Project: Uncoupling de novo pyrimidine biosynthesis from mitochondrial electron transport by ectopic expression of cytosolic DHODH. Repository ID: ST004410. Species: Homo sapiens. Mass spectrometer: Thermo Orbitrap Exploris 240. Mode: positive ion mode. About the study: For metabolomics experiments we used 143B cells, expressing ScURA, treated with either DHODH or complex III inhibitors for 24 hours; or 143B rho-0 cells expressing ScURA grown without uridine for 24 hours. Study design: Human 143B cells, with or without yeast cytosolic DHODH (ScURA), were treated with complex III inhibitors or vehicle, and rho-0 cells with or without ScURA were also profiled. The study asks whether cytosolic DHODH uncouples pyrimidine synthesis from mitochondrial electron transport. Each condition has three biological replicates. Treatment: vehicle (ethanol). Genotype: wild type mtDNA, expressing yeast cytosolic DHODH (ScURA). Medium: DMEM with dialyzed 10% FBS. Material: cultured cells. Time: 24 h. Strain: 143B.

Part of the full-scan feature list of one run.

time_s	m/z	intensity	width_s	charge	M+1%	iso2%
256	86.096	1.5e7	7	1	7	-
256	194.085	2.2e6	25	-	-	-
256	171.113	2.0e6	20	-	-	-
256	130.159	1.3e6	8	1	11	-
257	100.076	2.9e6	7	-	-	-
262	104.071	2.5e6	7	-	-	-
264	86.096	1.3e7	5	-	-	-
264	100.076	3.0e6	7	-	-	-
269	104.071	2.6e6	5	-	-	-
270	118.086	1.6e6	9	1	6	-
271	132.102	9.0e7	8	-	-	-
271	194.085	2.3e6	7	-	-	-
272	86.096	1.9e7	9	1	6	-
273	150.058	4.9e6	7	-	-	-
274	132.104	1.7e6	4	-	-	-
276	132.102	9.1e7	13	1	7	-
276	100.076	2.8e6	3	-	-	-
277	86.096	1.8e7	6	1	0	-
278	85.076	2.6e6	4	-	-	-
280	132.102	6.0e7	7	-	-	-
282	150.058	2.4e7	6	1	7	6
283	100.076	2.9e6	9	-	-	-
283	171.113	2.1e6	12	-	-	-
285	86.096	7.5e6	5	-	-	-
286	100.076	2.8e6	5	-	-	-
288	100.076	2.9e6	6	-	-	-
289	194.085	2.4e6	25	-	-	-
290	104.053	2.2e6	14	1	5	-
291	150.058	4.0e7	18	1	5	5
291	133.032	4.2e6	18	1	5	-
291	104.071	2.9e6	13	-	-	-
299	100.076	2.7e6	9	-	-	-
300	171.113	2.2e6	5	-	-	-
301	100.076	2.9e6	4	-	-	-
302	205.097	1.1e7	6	-	-	-
302	188.071	1.1e7	6	1	9	-
302	132.102	5.2e6	7	-	-	-
305	132.102	4.7e6	4	-	-	-
307	100.076	2.8e6	10	-	-	-
308	188.070	1.6e7	11	1	12	-
308	205.097	1.5e7	8	1	12	-
310	171.113	2.2e6	8	-	-	-
310	118.086	1.2e6	6	-	-	-
313	104.071	3.2e6	9	-	-	-
314	118.086	2.5e6	4	-	-	-
316	171.113	2.1e6	9	-	-	-
319	118.086	5.8e6	5	-	-	-
320	126.136	1.8e6	6	-	-	-
320	100.076	2.8e6	7	-	-	-
321	118.086	1.2e7	5	-	-	-
321	72.081	2.4e6	7	-	-	-
322	118.086	9.1e6	4	1	8	-
324	100.076	2.6e6	7	-	-	-
324	194.085	1.9e6	21	-	-	-
326	72.081	5.5e6	6	-	-	-
326	205.097	2.7e6	13	-	-	-
327	118.086	4.5e7	7	-	-	-
328	72.081	9.6e6	4	-	-	-
329	126.136	1.3e7	6	-	-	-
330	80.131	2.8e6	4	-	-	-
331	116.071	1.2e6	5	-	-	-
333	72.081	1.5e7	3	1	5	-
333	80.131	4.3e6	3	-	-	-
333	190.107	1.2e6	11	1	11	-
333	118.086	6.6e7	8	1	6	-
335	72.081	1.8e7	13	1	4	-
335	104.071	4.3e6	24	-	-	-
335	116.071	4.0e6	5	-	-	-
335	194.085	3.0e6	24	1	8	5
335	171.113	2.7e6	20	-	-	-
336	118.086	7.1e7	8	1	6	-
336	126.136	3.0e7	7	-	-	-
338	80.131	6.3e6	7	1	5	-
338	104.071	3.5e6	6	1	6	-
339	126.136	2.9e7	8	1	6	-
339	116.071	1.3e7	4	1	5	-
340	126.136	3.1e7	3	1	6	-
343	116.071	2.9e7	5	-	-	-
343	70.065	1.6e6	5	-	-	-
346	171.113	2.6e6	26	-	-	-
347	70.065	4.6e6	5	-	-	-
350	70.065	6.1e6	3	-	-	-
351	116.071	1.4e8	9	1	5	-
351	100.076	2.8e6	21	-	-	-
351	85.076	2.6e6	5	-	-	-
351	103.087	1.4e6	6	-	-	-
354	117.074	8.0e6	11	1	7	1
354	70.065	7.7e6	11	1	4	-
357	116.071	1.3e8	13	1	0	-
359	327.158	2.6e6	12	1	14	4
360	90.091	2.6e6	12	1	5	-
360	194.085	2.3e6	15	-	-	-
363	190.107	1.2e6	23	-	-	-
363	126.136	1.2e6	5	-	-	-
365	165.055	2.7e6	4	-	-	-
366	183.084	2.0e6	5	-	-	-
368	100.076	2.7e6	9	-	-	-
371	165.055	7.8e6	6	-	-	-
373	116.071	2.0e7	8	-	-	-
373	104.071	3.2e6	12	-	-	-
373	171.113	2.6e6	19	-	-	-
373	194.085	2.0e6	8	-	-	-
374	136.076	2.9e6	8	-	-	-
374	177.043	1.5e6	10	-	-	-
374	123.044	1.3e6	7	-	-	-
375	213.098	2.9e6	34	-	-	-
376	182.081	6.7e7	18	1	10	-
376	165.055	1.2e7	13	1	10	-
376	194.085	2.0e6	12	-	-	-
376	147.044	1.2e6	10	1	11	3
377	123.044	1.3e6	11	1	11	-
378	104.071	2.5e6	16	-	-	-
379	122.081	3.3e6	10	1	5	-
380	136.076	3.0e6	10	1	9	-
380	177.043	2.2e6	5	-	-	-
382	212.095	3.6e7	36	-	-	-
382	214.091	1.8e6	35	-	-	-
385	179.041	2.7e6	14	-	-	-
387	183.085	3.3e6	6	-	-	-
388	100.076	2.5e6	9	-	-	-
393	177.043	3.6e6	13	-	-	-
394	179.041	3.6e6	9	-	-	-
394	181.038	1.3e6	19	-	-	-
398	100.076	2.6e6	8	-	-	-
398	194.085	1.2e6	4	-	-	-
401	166.053	2.2e6	7	1	6	6
402	102.128	1.5e6	11	1	7	-
402	126.128	6.3e6	9	1	9	-
404	247.058	1.9e6	7	1	7	-
404	181.038	1.5e6	18	-	-	-
409	340.047	5.4e6	33	-	-	-
409	444.057	1.5e6	29	-	-	-
410	285.047	3.7e6	32	-	-	-
410	283.050	2.2e6	31	-	-	-
410	446.054	2.0e6	25	1	36	57
410	552.060	1.2e6	24	-	-	-
411	711.070	1.3e7	33	1	9	2
411	717.061	7.4e6	32	1	6	41
411	338.050	6.7e6	32	-	-	-
411	342.044	2.2e6	32	-	-	-
411	181.038	1.7e6	9	-	-	-
412	713.067	1.6e7	32	1	8	78
412	709.073	6.4e6	33	1	8	-
412	177.043	5.1e6	21	-	-	-
412	179.040	5.0e6	21	-	-	-
412	336.053	3.3e6	31	-	-	-
412	287.044	2.5e6	30	-	-	-
413	707.076	1.5e6	32	1	7	-
417	310.113	5.0e6	5	1	11	2
417	274.092	2.6e6	4	1	11	-
417	292.103	1.9e6	5	1	12	-
418	104.071	4.1e6	4	-	-	-
418	120.066	3.0e6	3	-	-	-
418	239.139	1.4e6	15	1	11	3
419	349.118	3.1e6	13	1	13	4
419	332.095	2.0e6	7	1	12	-
420	120.066	9.0e6	3	-	-	-
420	100.076	2.4e6	3	-	-	-
421	104.071	4.9e6	6	-	-	-
421	171.113	2.3e6	7	-	-	-
421	102.055	1.7e6	4	-	-	-
421	190.107	1.3e6	7	-	-	-
423	102.055	6.7e6	3	-	-	-
423	74.060	5.9e6	4	-	-	-
425	120.065	8.5e7	5	1	7	-
426	234.077	7.5e6	25	1	8	5
426	194.085	3.2e6	14	1	7	-
427	104.071	4.1e6	6	1	6	-
428	102.055	1.7e7	7	1	3	-
429	121.069	6.2e6	6	1	2	-
429	171.113	2.7e6	9	-	-	-
429	203.053	1.6e6	13	-	-	-
430	120.066	1.4e8	8	1	0	1
430	102.055	1.7e7	8	-	-	-
430	74.060	1.5e7	8	1	3	-
430	194.085	3.0e6	17	-	-	-
431	64.528	1.3e6	7	-	-	-
433	90.055	1.5e6	4	-	-	-
434	132.077	9.7e6	4	1	12	-
434	296.066	2.4e6	12	1	10	8
434	491.180	1.4e6	10	1	20	-
435	258.110	4.2e8	15	1	9	1
435	280.092	3.6e7	12	1	9	1
435	537.195	4.0e6	7	1	21	4
435	515.213	3.7e6	7	1	18	4
435	64.528	1.4e6	4	-	-	-
437	104.071	4.3e6	4	-	-	-
437	258.119	3.1e6	15	1	8	-
437	104.107	1.8e6	10	1	6	-
437	336.088	1.5e6	13	-	-	-
438	90.055	1.5e7	4	-	-	-
438	226.927	4.9e6	5	-	-	-
438	258.103	4.1e6	9	1	27	-
438	309.129	1.8e6	14	1	13	-
440	104.071	4.7e6	5	-	-	-
440	190.107	1.4e6	6	1	11	-
440	365.106	1.2e6	9	1	15	-
441	132.077	5.1e7	6	1	0	1
442	120.066	1.3e7	4	-	-	-
442	133.080	2.3e6	9	1	14	-
